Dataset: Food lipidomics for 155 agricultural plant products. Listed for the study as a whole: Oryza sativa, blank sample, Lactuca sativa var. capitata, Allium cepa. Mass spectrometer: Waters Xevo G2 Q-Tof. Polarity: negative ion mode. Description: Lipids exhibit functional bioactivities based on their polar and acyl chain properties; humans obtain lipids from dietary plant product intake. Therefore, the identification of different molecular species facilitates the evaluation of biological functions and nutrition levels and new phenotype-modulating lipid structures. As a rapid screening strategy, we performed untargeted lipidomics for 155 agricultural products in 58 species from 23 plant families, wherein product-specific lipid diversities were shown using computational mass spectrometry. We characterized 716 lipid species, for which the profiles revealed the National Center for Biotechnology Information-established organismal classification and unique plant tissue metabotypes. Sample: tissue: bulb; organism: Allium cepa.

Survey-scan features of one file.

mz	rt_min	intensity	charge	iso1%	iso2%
144.879	10.03	3.6e2	-	-	-
127.053	10.04	1.9e2	-	-	-
695.469	10.04	4.2e2	-	-	-
231.928	10.05	3.1e2	-	-	-
672.459	10.05	2.5e2	-	-	-
148.051	10.05	4.8e2	-	-	-
146.878	10.05	2.3e2	-	-	-
219.847	10.06	4.7e2	-	-	-
139.005	10.06	2.7e2	-	-	-
195.810	10.06	4.2e2	-	-	-
322.716	10.06	3.9e2	-	-	-
137.035	10.06	3.8e2	-	-	-
187.938	10.06	2.5e2	-	-	-
221.844	10.07	3.8e2	-	-	-
142.880	10.07	3.4e2	-	-	-
159.973	10.07	2.3e2	-	-	-
144.879	10.08	4.4e2	-	-	-
199.804	10.08	2.4e2	-	-	-
671.469	10.08	6.2e2	-	-	-
324.711	10.08	3.5e2	-	-	-
870.622	10.08	1.9e2	-	-	-
144.884	10.09	3.4e2	-	-	-
697.482	10.09	2.5e2	-	-	-
123.058	10.09	2.0e2	-	-	-
695.457	10.09	3.0e2	-	-	-
318.710	10.10	1.9e2	-	-	-
693.449	10.11	3.5e2	-	-	-
691.451	10.11	3.8e2	-	-	-
219.843	10.11	3.8e2	-	-	-
123.053	10.13	2.2e2	-	-	-
167.879	10.13	1.8e2	-	-	-
318.724	10.13	2.3e2	-	-	-
106.041	10.14	2.8e2	-	-	-
199.805	10.14	1.8e2	-	-	-
324.714	10.14	2.0e2	-	-	-
134.033	10.15	2.2e2	-	-	-
255.819	10.15	2.9e2	-	-	-
148.052	10.16	1.7e2	-	-	-
729.405	10.16	1.7e2	-	-	-
693.448	10.16	4.1e2	-	-	-
181.936	10.16	3.3e2	-	-	-
187.943	10.17	4.1e2	-	-	-
221.846	10.17	2.5e2	-	-	-
124.048	10.17	2.1e2	-	-	-
112.999	10.17	2.3e2	-	-	-
673.465	10.18	3.9e2	-	-	-
219.845	10.18	6.3e2	-	-	-
297.872	10.18	1.7e2	-	-	-
127.052	10.18	1.7e2	-	-	-
672.458	10.18	2.1e2	-	-	-
322.717	10.19	4.5e2	-	-	-
137.009	10.19	2.8e2	-	-	-
199.808	10.19	2.2e2	-	-	-
101.933	10.19	2.9e2	-	-	-
691.427	10.20	4.5e2	1	24	-
106.038	10.20	2.5e2	-	-	-
146.966	10.20	1.7e2	-	-	-
691.443	10.21	4.1e2	-	-	-
199.804	10.22	3.6e2	-	-	-
672.472	10.22	2.8e2	-	-	-
136.051	10.22	2.5e2	-	-	-
123.053	10.23	3.3e2	-	-	-
102.934	10.23	2.6e2	-	-	-
204.933	10.23	2.5e2	-	-	-
318.717	10.23	2.4e2	-	-	-
694.467	10.23	2.0e2	-	-	-
324.710	10.23	3.2e2	-	-	-
142.878	10.23	2.4e2	-	-	-
695.475	10.23	3.0e2	-	-	-
197.806	10.24	3.9e2	-	-	-
146.877	10.24	2.2e2	-	-	-
182.837	10.24	2.0e2	-	-	-
670.447	10.24	4.7e2	-	-	-
224.899	10.24	2.2e2	-	-	-
110.035	10.25	1.7e2	-	-	-
257.821	10.25	4.6e2	-	-	-
697.478	10.25	2.0e2	-	-	-
322.716	10.26	5.5e2	-	-	-
197.808	10.26	3.9e2	-	-	-
187.937	10.26	1.9e2	-	-	-
320.716	10.26	4.1e2	-	-	-
195.809	10.26	4.0e2	-	-	-
672.482	10.27	2.0e2	-	-	-
142.881	10.27	3.8e2	-	-	-
196.883	10.28	2.4e2	-	-	-
139.007	10.29	1.7e2	-	-	-
195.813	10.30	4.4e2	-	-	-
691.431	10.30	3.1e2	-	-	-
672.463	10.30	2.8e2	-	-	-
146.964	10.30	2.3e2	-	-	-
221.840	10.31	2.2e2	-	-	-
199.806	10.31	2.7e2	-	-	-
159.977	10.31	2.2e2	-	-	-
377.275	10.32	1.7e2	-	-	-
106.037	10.33	3.8e2	-	-	-
693.462	10.33	3.1e2	1	52	-
695.476	10.33	2.9e2	-	-	-
187.942	10.33	2.8e2	-	-	-
257.820	10.34	2.8e2	-	-	-
159.972	10.35	2.5e2	-	-	-
670.466	10.35	2.9e2	-	-	-
187.939	10.37	2.2e2	-	-	-
144.882	10.37	5.7e2	-	-	-
142.877	10.37	2.4e2	-	-	-
197.808	10.38	3.8e2	-	-	-
320.719	10.38	6.2e2	-	-	-
142.884	10.38	2.8e2	-	-	-
106.038	10.38	2.6e2	-	-	-
139.007	10.38	2.5e2	-	-	-
159.974	10.40	2.0e2	-	-	-
106.043	10.40	1.8e2	-	-	-
197.806	10.40	3.2e2	-	-	-
146.963	10.40	2.3e2	-	-	-
282.916	10.40	1.8e2	-	-	-
693.443	10.41	5.0e2	-	-	-
124.050	10.41	2.3e2	-	-	-
870.626	10.41	3.0e2	-	-	-
164.838	10.41	1.7e2	-	-	-
195.814	10.42	1.8e2	-	-	-
219.844	10.42	3.1e2	-	-	-
197.809	10.43	3.9e2	-	-	-
101.932	10.43	1.8e2	-	-	-
146.877	10.43	2.6e2	-	-	-
485.284	10.43	2.3e2	-	-	-
672.479	10.43	1.8e2	-	-	-
195.810	10.43	3.6e2	-	-	-
696.473	10.43	2.9e2	-	-	-
318.712	10.44	2.5e2	-	-	-
692.439	10.44	2.4e2	-	-	-
695.468	10.45	4.7e2	-	-	-
150.064	10.45	2.2e2	-	-	-
107.023	10.45	1.8e2	-	-	-
187.945	10.45	2.8e2	-	-	-
124.053	10.46	2.2e2	-	-	-
221.850	10.47	2.6e2	-	-	-
142.882	10.48	4.1e2	-	-	-
692.446	10.49	2.4e2	-	-	-
158.928	10.49	4.2e2	-	-	-
691.432	10.49	3.5e2	-	-	-
219.846	10.50	3.5e2	-	-	-
157.933	10.50	1.8e2	-	-	-
670.446	10.51	3.4e2	-	-	-
696.465	10.52	1.9e2	-	-	-
320.713	10.52	3.5e2	-	-	-
673.484	10.52	1.9e2	-	-	-
693.454	10.53	5.9e2	-	-	-
697.481	10.53	4.6e2	-	-	-
694.437	10.53	3.0e2	-	-	-
182.838	10.54	1.8e2	-	-	-
142.880	10.54	3.5e2	-	-	-
221.840	10.55	2.9e2	-	-	-
130.041	10.56	2.5e2	-	-	-
671.476	10.56	6.3e2	-	-	-
133.040	10.57	3.4e2	-	-	-
697.477	10.57	3.0e2	-	-	-
670.444	10.57	3.9e2	-	-	-
127.052	10.57	2.4e2	-	-	-
139.007	10.57	1.7e2	-	-	-
197.807	10.59	5.7e2	-	-	-
219.849	10.59	3.7e2	-	-	-
320.719	10.60	4.9e2	-	-	-
160.887	10.60	2.1e2	-	-	-
286.755	10.60	2.1e2	-	-	-
320.711	10.60	4.6e2	-	-	-
123.055	10.60	3.3e2	-	-	-
791.417	10.60	1.8e2	-	-	-
142.882	10.61	3.9e2	-	-	-
144.921	10.61	3.6e2	-	-	-
324.708	10.61	2.2e2	-	-	-
112.997	10.61	3.7e2	-	-	-
280.916	10.61	2.2e2	-	-	-
691.439	10.62	3.7e2	-	-	-
127.056	10.62	2.6e2	-	-	-
146.965	10.62	2.8e2	-	-	-
673.479	10.62	1.9e2	-	-	-
197.805	10.62	2.4e2	-	-	-
695.463	10.63	3.0e2	1	49	-
134.894	10.63	2.3e2	-	-	-
139.008	10.63	3.6e2	-	-	-
672.476	10.63	2.7e2	-	-	-
142.880	10.64	3.9e2	-	-	-
137.027	10.65	2.5e2	-	-	-
320.719	10.65	5.3e2	-	-	-
221.841	10.65	3.4e2	-	-	-
127.052	10.66	3.2e2	-	-	-
101.932	10.67	4.2e2	-	-	-
144.881	10.67	4.6e2	-	-	-
322.714	10.68	4.9e2	-	-	-
219.846	10.68	4.1e2	-	-	-
136.051	10.68	3.1e2	-	-	-
146.967	10.68	2.9e2	-	-	-
137.010	10.68	2.3e2	-	-	-
226.904	10.68	2.0e2	-	-	-
670.450	10.70	4.0e2	-	-	-
767.420	10.70	1.8e2	-	-	-
148.051	10.70	1.7e2	-	-	-
119.946	10.71	3.6e2	-	-	-
219.850	10.71	3.6e2	-	-	-
195.811	10.71	3.1e2	-	-	-
144.924	10.71	1.9e2	-	-	-
